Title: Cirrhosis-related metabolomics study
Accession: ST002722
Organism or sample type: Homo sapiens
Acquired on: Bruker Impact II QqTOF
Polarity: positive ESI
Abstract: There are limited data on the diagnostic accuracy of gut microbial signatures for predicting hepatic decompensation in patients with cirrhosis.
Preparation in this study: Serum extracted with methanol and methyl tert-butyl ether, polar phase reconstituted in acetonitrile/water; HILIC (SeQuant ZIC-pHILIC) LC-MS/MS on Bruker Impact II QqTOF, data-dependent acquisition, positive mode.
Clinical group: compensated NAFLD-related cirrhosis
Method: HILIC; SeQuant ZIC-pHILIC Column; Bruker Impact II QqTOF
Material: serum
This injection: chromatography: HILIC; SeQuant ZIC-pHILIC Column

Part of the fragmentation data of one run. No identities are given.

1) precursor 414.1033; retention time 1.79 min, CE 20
192.0300:458
206.0460:999
209.0578:440
223.0736:417

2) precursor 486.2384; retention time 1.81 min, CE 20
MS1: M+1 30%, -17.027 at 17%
69.0697:550
83.0856:121
89.0598:207
97.1008:139
101.0965:135
109.1019:162
111.1167:689
115.1112:122
125.0952:226
127.1098:299
133.0847:101
143.1051:999
145.1194:139
323.0783:108
327.2565:152
341.0886:134
361.1939:100
417.2580:162
433.1874:112
451.2007:292
473.3175:311
476.8431:149

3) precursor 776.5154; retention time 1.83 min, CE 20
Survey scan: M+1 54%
89.0595:112
103.0758:102
115.1117:118
159.1361:140
229.1426:119
297.0824:108
315.2188:134
355.0736:188
371.1023:524
372.1037:150
429.0906:115
445.1223:200
485.3115:344
513.3433:175
571.3834:106
682.4855:133
682.9855:100
741.4813:575
742.4815:242
743.4750:114
759.4949:132
776.5182:999

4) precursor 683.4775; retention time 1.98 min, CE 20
87.0806:102
89.0598:717
101.0596:135
101.0960:298
103.0756:399
115.1110:219
117.0900:110
131.1049:111
133.0844:401
145.1202:282
147.0992:300
159.1359:257
177.1100:185
189.1473:142
191.1270:159
203.1625:105
587.4243:98
663.4569:191
664.4568:366
665.4630:105
681.4761:120
683.4789:999

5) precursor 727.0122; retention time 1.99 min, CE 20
87.0439:101
87.0804:117
89.0596:543
101.0597:122
101.0964:256
103.0755:316
115.1110:193
117.0905:113
131.1059:113
133.0843:351
145.1202:309
147.0994:293
159.1358:253
161.1157:88
177.1098:172
189.1467:118
191.1264:165
203.1630:109
631.4507:263
631.9515:191
632.4491:161
727.0143:999

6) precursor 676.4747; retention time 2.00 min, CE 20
87.0435:85
87.0804:88
89.0595:484
101.0597:124
101.0961:242
103.0753:309
115.1108:179
117.0903:121
131.1048:103
133.0841:410
145.1203:271
147.0994:352
159.1356:245
161.1151:121
177.1097:174
189.1463:93
191.1260:167
203.1627:101
338.3430:107
663.4540:235
674.4770:230
676.4796:999

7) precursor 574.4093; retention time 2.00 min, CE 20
87.0442:153
87.0804:155
89.0597:999
101.0596:205
101.0962:376
103.0756:543
115.1112:205
117.0901:194
129.0898:119
131.1056:115
133.0844:630
145.1204:360
147.0997:440
159.1357:263
161.1144:120
177.1101:183
191.1264:169
564.8967:194
565.3974:125
565.8918:111
572.4145:194
574.4124:886

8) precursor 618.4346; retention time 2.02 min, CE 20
87.0442:160
87.0806:127
89.0598:983
101.0601:164
101.0960:352
103.0754:638
115.1110:263
117.0905:168
131.1048:122
133.0842:778
145.1202:420
147.0996:410
159.1359:334
161.1145:147
177.1099:282
189.1455:126
191.1254:262
203.1618:141
205.1424:119
608.9222:116
616.4429:603
618.4398:999

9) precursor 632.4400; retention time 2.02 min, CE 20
87.0441:112
87.0802:117
89.0597:811
101.0598:170
101.0963:279
103.0757:525
115.1110:222
117.0901:165
129.0893:102
131.1051:122
133.0843:708
145.1201:316
147.0996:376
159.1360:243
161.1145:127
177.1103:235
189.1476:108
191.1261:195
203.1621:117
622.9387:118
630.4433:184
632.4479:999

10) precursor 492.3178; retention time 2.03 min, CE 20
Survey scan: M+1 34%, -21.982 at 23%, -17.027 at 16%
89.0599:293
101.0962:82
103.0758:147
115.0382:95
133.0845:153
145.1205:59
147.1000:75
171.0992:80
201.1104:87
229.1429:525
230.1464:70
257.1744:272
258.1792:48
287.1856:273
399.2397:99
457.2806:999
458.2846:255
475.2921:196
483.8560:47
484.8436:79
485.8379:51
492.3203:80

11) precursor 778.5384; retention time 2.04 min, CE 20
87.0804:81
89.0595:360
101.0591:90
101.0958:205
103.0754:273
115.1112:136
117.0907:80
131.1052:96
133.0841:273
145.1199:228
147.0994:254
159.1357:195
161.1150:90
177.1098:139
191.1257:122
205.1411:81
682.4824:112
682.9918:94
683.4779:141
683.9765:82
776.5390:228
778.5458:999

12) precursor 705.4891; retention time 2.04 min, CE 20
87.0438:148
87.0804:125
89.0595:860
101.0599:174
101.0956:302
103.0755:548
115.1113:213
117.0901:156
131.1050:135
133.0843:655
145.1202:358
147.0995:500
159.1357:321
161.1146:197
177.1109:222
189.1469:138
191.1256:288
203.1622:123
205.1417:192
610.4325:111
703.4951:109
705.4944:999

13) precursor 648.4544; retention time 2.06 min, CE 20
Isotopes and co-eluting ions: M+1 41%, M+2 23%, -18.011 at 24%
87.0442:109
87.0803:94
89.0597:862
101.0599:156
101.0960:267
103.0757:465
115.1111:140
117.0904:127
129.0897:120
131.1047:112
133.0843:719
145.1205:261
147.0998:457
159.1357:223
161.1151:138
177.1100:230
189.1470:91
191.1261:224
205.1421:125
646.4596:999
646.7868:125
648.4549:797

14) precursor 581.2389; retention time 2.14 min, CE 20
87.0441:44
89.0600:305
101.0600:47
101.0964:73
103.0758:141
133.0841:185
145.1205:58
147.0998:75
159.1353:43
177.1097:65
191.1264:62
253.0961:47
283.1079:277
284.1112:44
286.1323:62
295.1080:215
296.1111:44
299.1394:999
300.1432:52
537.2505:43
579.4084:42
581.2411:397

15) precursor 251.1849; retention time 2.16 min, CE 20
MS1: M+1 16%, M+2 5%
69.0703:351
95.0851:350
98.9844:357
101.0599:999
117.0903:707
167.0453:455

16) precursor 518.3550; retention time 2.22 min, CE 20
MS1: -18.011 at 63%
87.0445:91
89.0599:770
101.0600:106
103.0756:296
133.0845:563
147.0998:247
161.1155:74
171.0995:105
177.1101:140
229.1426:369
257.1739:228
315.2178:372
427.2704:152
464.2834:107
483.2950:103
485.3120:999
486.3159:237
499.3489:135
501.3221:208
503.3219:258
516.3741:264
518.3544:676

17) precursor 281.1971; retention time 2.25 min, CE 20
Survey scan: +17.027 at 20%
67.0547:171
69.0711:342
81.0698:358
83.0858:288
87.0446:166
89.0600:741
95.0856:370
101.0606:730
103.0756:323
111.0445:197
111.0808:180
113.0593:999
133.0852:237
147.1001:258
158.0866:185
244.1614:224
245.1376:211

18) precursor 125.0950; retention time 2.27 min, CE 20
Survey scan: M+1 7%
81.0710:792
125.0937:999

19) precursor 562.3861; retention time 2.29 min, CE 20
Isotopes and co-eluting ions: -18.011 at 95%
87.0442:128
89.0597:999
103.0392:109
103.0757:463
133.0843:858
147.1000:373
177.1101:264
191.1258:163
255.1574:127
257.1747:191
273.1704:104
343.2476:309
425.2563:170
443.2612:109
511.3271:184
529.3393:746
530.3447:178
543.3815:96
545.3555:216
547.3520:185
560.3981:491
562.3803:885

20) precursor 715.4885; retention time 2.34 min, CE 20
87.0446:202
87.0801:170
89.0598:999
101.0595:184
101.0954:243
103.0759:497
115.1106:133
117.0900:191
129.0899:127
131.1048:126
133.0844:702
145.1205:184
147.0994:406
159.1361:197
177.1109:311
191.1251:321
205.1420:121
235.1521:110
712.9983:128
713.4953:227
713.9773:146
715.4921:240

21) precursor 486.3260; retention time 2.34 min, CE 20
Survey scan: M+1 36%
87.0442:191
89.0599:999
101.0602:98
101.0967:158
103.0392:267
103.0754:402
115.1108:67
117.0541:203
117.0902:111
133.0845:565
145.1209:113
147.0997:300
177.1102:158
191.1259:121
449.3625:95
467.3726:78
469.3027:136
471.3148:427
472.3257:105
477.8170:71
480.8033:82
486.3289:438

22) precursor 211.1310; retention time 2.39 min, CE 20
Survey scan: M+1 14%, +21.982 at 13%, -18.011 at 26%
81.0697:453
95.0866:477
117.0906:999

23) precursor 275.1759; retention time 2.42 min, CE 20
67.0545:81
69.0699:584
81.0696:103
83.0855:653
93.0701:86
97.1013:999
98.1049:62
107.0856:207
111.0804:161
125.0946:911
126.0982:82
135.0792:71
153.0890:79
157.0842:255
171.0992:880
172.1028:99
175.0942:140
189.1105:611
239.1629:59
243.1583:185
257.1742:748
258.1781:121

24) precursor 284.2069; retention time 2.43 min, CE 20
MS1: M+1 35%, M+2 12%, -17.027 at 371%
87.0440:40
89.0598:999
90.0632:46
101.0604:41
103.0762:310
133.0842:512
134.0883:33
147.0998:251
151.0949:61
161.1158:36
191.1257:78
209.1363:48
267.1807:392
268.1832:48
282.2799:35

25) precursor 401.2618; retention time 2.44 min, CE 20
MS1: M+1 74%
80.0543:56
87.0434:92
89.0598:999
102.0674:98
103.0757:188
124.0803:58
133.0839:527
147.0995:104
155.0977:60
177.1110:134
199.1243:54
221.1368:91
243.1530:72
257.1734:86
383.2635:244
384.2365:337
384.7385:183
385.2447:229
386.2454:59
392.7490:158
393.2522:104

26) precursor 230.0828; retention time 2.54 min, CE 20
67.0539:232
69.0701:592
81.0700:283
83.0488:310
83.0857:723
88.0761:161
95.0859:284
97.1013:670
101.0597:674
106.0866:235
107.0859:200
109.1015:172
111.0438:555
121.0869:218
125.0945:644
129.0532:626
133.1000:181
136.0736:765
151.0968:999
197.1160:181
215.1266:211
230.0831:427

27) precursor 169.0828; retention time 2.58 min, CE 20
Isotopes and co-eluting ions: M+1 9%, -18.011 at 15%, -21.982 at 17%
67.0541:623
79.0548:435
81.0701:703
95.0860:999
123.0798:414

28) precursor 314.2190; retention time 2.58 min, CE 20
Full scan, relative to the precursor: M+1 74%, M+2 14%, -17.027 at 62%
81.0697:51
87.0452:51
89.0598:999
90.0635:64
103.0394:128
103.0759:67
117.0544:116
133.0843:518
147.0994:129
177.1101:82
195.1202:72
211.1328:74
229.1407:55
239.1462:57
269.1266:224
297.1908:508
298.1944:54

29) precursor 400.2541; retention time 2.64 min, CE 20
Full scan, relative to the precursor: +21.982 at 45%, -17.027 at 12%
80.0543:85
87.0439:104
89.0598:879
102.0685:95
103.0393:999
103.0762:229
117.0537:401
133.0843:506
147.0997:172
161.0780:126
177.1098:159
221.1378:103
383.2283:630
384.2369:381
384.7425:89
385.2426:246
392.7484:104
393.2480:79
400.2551:146

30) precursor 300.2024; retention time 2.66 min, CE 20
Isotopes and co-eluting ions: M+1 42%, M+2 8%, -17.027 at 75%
87.0441:32
89.0599:999
90.0632:42
133.0848:546
134.0875:32
151.1097:33
177.1104:165
195.1208:44
239.1482:23
283.1749:663
284.1791:93

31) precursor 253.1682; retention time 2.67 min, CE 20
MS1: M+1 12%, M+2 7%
89.0601:999
101.0600:414
133.0841:379
239.1465:360

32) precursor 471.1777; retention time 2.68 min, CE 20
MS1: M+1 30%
89.0597:299
103.0391:327
103.0754:97
117.0536:146
133.0840:193
299.1404:195
325.1192:461
326.1205:117
371.1585:165
411.1566:161
429.1679:206
455.2904:83
457.2657:148
459.2840:118
471.1767:999

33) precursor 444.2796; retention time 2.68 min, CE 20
89.0601:999
103.0396:879
117.0538:292
133.0846:577
155.0691:225
171.0993:300
177.1098:147
187.0940:151
239.1624:194
255.1572:156
257.1741:820
411.2389:663
424.1501:741
425.1386:442
425.2569:149
427.2563:614
428.2628:370
429.2541:369
436.7757:427
437.2774:212
442.1651:189
444.2788:353

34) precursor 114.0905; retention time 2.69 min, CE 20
70.0650:396
114.0908:999

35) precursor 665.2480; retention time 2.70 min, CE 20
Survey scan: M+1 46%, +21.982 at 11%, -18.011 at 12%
87.0444:159
89.0599:999
101.0599:280
103.0386:146
103.0760:499
133.0839:723
147.0990:379
177.1102:324
191.1271:226
235.1526:158
315.0992:157
315.1344:510
333.1096:317
443.1456:257
461.1525:294
529.2083:301
530.2001:146
587.2149:191
647.2388:274
665.2448:860

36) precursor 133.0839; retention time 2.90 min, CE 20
86.0972:999

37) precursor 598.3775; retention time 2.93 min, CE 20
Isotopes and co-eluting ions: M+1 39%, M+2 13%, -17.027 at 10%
89.0596:67
133.0844:32
169.0844:33
180.1001:154
187.0941:147
255.1584:144
256.1606:34
271.1526:63
273.1696:658
274.1722:123
289.1639:66
291.1800:999
292.1832:169
293.1859:29
304.1747:29
305.1855:70
306.1890:39
308.2071:191
309.2128:34
596.3502:31

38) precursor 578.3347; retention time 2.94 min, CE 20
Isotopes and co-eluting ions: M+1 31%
89.0595:412
103.0397:486
133.0849:365
147.0629:100
177.1111:142
253.0994:87
273.1673:102
283.1093:254
295.1070:224
299.1404:103
561.3130:222
578.3392:999

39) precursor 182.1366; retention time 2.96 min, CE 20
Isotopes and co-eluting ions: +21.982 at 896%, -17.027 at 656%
89.0601:999
90.0627:162
103.0746:283
107.0705:342
123.0790:203

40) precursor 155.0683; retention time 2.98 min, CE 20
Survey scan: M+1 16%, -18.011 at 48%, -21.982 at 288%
81.0700:905
111.0435:999

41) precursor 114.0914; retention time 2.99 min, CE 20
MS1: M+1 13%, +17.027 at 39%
79.0536:135
114.0910:999

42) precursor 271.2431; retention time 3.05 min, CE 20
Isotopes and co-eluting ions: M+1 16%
69.0695:123
79.0545:128
81.0700:170
93.0695:50
95.0856:398
105.0695:124
123.0794:999
124.0824:68
133.0642:46
133.1000:47
141.0898:146
151.0737:418
169.0834:395
187.0955:235
255.1600:244
271.2424:66

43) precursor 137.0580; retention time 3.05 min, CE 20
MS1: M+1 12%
81.0691:976
109.0659:999

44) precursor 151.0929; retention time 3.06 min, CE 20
95.0854:419
105.0703:306
123.0791:999

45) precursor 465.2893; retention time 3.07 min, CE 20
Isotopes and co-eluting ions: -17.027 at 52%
89.0597:436
109.1008:436
133.0832:364
135.1147:304
149.1306:498
257.1753:326
271.2438:999
429.2483:492

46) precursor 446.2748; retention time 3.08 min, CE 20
87.0440:205
89.0596:722
90.0645:33
103.0392:999
103.0758:50
104.0427:34
119.0686:38
131.0689:87
133.0843:490
134.0873:47
147.0631:138
155.0691:35
163.0932:32
175.0945:61
177.1101:144
191.0886:60
229.1439:41
257.1755:111
383.2274:34
411.2396:116
429.2339:913
430.2381:191

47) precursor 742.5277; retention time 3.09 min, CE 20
87.0438:148
89.0600:999
101.0594:180
101.0961:179
103.0759:583
115.1112:176
117.0896:177
133.0845:622
145.1209:180
147.0992:463
159.1366:165
191.1267:219
205.1423:158
235.1537:165

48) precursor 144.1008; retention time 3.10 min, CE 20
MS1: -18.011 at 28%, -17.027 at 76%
126.0896:999

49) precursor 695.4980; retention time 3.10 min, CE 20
73.0650:178
87.0442:215
89.0598:999
101.0588:266
101.0956:227
103.0756:516
117.0905:192
133.0846:557
147.0995:384
177.1111:203
191.1265:217
205.1445:186

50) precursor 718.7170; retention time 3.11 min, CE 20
87.0813:153
89.0598:999
101.0608:167
101.0958:162
103.0753:440
115.1110:144
117.0910:148
129.0899:166
133.0848:471
147.0996:282
161.1149:137
177.1099:234
191.1251:168
205.1406:160

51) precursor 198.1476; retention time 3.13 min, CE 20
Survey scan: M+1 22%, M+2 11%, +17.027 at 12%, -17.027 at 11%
86.0964:891
95.0854:999

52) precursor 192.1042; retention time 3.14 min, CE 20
81.0703:98
89.0595:339
109.0645:170
111.0453:79
128.1052:999
130.0634:168
137.0572:159

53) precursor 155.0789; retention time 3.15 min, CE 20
82.0658:282
100.0766:225
109.0761:999
111.0440:408
128.0693:280

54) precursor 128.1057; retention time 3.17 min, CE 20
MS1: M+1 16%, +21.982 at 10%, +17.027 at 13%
128.1061:999

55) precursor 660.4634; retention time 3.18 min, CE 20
87.0449:171
89.0601:999
103.0750:409
133.0843:523
147.0992:254
177.1099:216

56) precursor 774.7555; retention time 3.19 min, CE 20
73.0286:152
87.0439:172
87.0807:172
89.0598:999
101.0601:257
101.0960:177
103.0756:442
129.0891:141
133.0840:724
145.1206:164
147.0986:268
161.1156:170
177.1098:212
191.1255:247
205.1430:193
249.1696:162
362.1152:159

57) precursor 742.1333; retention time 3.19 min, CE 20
85.0647:171
87.0802:185
89.0601:999
101.0600:283
103.0755:547
115.1108:177
117.0908:161
133.0845:794
145.1200:235
147.0997:470
177.1113:292
191.1250:303
205.1422:246
739.5157:174

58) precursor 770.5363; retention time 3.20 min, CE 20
87.0444:222
87.0815:230
89.0596:999
101.0603:246
101.0968:193
103.0755:578
115.1120:158
117.0905:179
133.0842:778
147.1004:372
161.1159:223
177.1103:302
191.1257:256

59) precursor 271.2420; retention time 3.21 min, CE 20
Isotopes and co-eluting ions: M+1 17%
69.0697:189
81.0703:309
95.0859:491
105.0705:172
123.0793:999
141.0897:160
151.0733:439
169.0838:370
187.0948:295
255.1585:199
271.2405:175

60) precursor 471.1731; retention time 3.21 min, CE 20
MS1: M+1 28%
299.1399:197
325.1198:546
326.1267:142
371.1601:240
411.1568:238
429.1683:371
471.1765:999

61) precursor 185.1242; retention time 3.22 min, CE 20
79.0543:332
81.0696:254
95.0858:688
98.0604:230
123.0794:999
126.0901:759
151.0730:307

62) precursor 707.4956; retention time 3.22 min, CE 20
73.0649:150
87.0806:156
89.0600:999
101.0600:170
101.0970:217
103.0760:413
114.0660:136
115.1108:136
117.0906:202
133.0842:493
145.1207:161
147.0995:305
159.1375:191
161.1150:140
177.1092:230
191.1259:235
205.1421:156

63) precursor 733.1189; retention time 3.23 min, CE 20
73.0288:204
87.0436:185
89.0596:999
101.0612:169
101.0965:177
103.0760:566
133.0846:910
147.0993:490
159.1351:256
161.1151:195
177.1105:240
191.1255:279
